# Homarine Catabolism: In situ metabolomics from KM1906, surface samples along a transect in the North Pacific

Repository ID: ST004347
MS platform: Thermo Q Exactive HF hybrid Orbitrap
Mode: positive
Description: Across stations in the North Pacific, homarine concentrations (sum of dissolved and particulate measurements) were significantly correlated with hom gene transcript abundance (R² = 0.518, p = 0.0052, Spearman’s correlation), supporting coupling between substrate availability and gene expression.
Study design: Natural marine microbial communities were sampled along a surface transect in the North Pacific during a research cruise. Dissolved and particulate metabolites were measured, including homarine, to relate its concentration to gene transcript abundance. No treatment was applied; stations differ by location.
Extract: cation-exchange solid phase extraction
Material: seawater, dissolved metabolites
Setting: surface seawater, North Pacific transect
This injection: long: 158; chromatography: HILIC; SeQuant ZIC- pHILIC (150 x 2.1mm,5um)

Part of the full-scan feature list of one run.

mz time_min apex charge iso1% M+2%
165.139 9.77 1.7e4 - - -
128.082 9.77 1.5e4 - - -
392.960 9.77 1.5e4 - - -
107.967 9.78 3.4e4 - - -
102.055 9.78 2.6e4 - - -
231.159 9.78 2.4e4 - - -
96.033 9.78 2.2e4 - - -
105.068 9.78 2.1e4 - - -
223.960 9.78 2.1e4 - - -
300.977 9.78 2.1e4 - - -
212.165 9.78 1.7e4 - - -
183.102 9.78 1.6e4 - - -
170.129 9.78 1.5e4 - - -
319.000 9.78 1.4e4 - - -
171.068 9.80 6.6e4 - - -
163.116 9.80 3.8e4 - - -
74.024 9.80 2.2e4 - - -
123.055 9.80 2.0e4 - - -
186.197 9.80 1.9e4 - - -
396.395 9.80 1.9e4 - - -
223.037 9.80 1.8e4 - - -
251.985 9.80 1.6e4 - - -
188.035 9.81 5.7e4 - - -
253.028 9.81 2.8e4 - - -
227.277 9.81 2.3e4 - - -
182.081 9.81 1.9e4 - - -
188.027 9.81 1.9e4 - - -
106.053 9.81 1.8e4 - - -
134.641 9.81 1.7e4 - - -
71.050 9.81 1.7e4 - - -
193.134 9.81 1.5e4 - - -
381.298 9.81 1.5e4 - - -
294.877 9.81 1.5e4 - - -
211.108 9.81 1.4e4 - - -
193.050 9.83 2.5e4 - - -
228.123 9.83 2.2e4 - - -
473.897 9.83 1.8e4 - - -
202.144 9.83 1.8e4 - - -
149.027 9.83 1.6e4 - - -
321.914 9.83 1.5e4 - - -
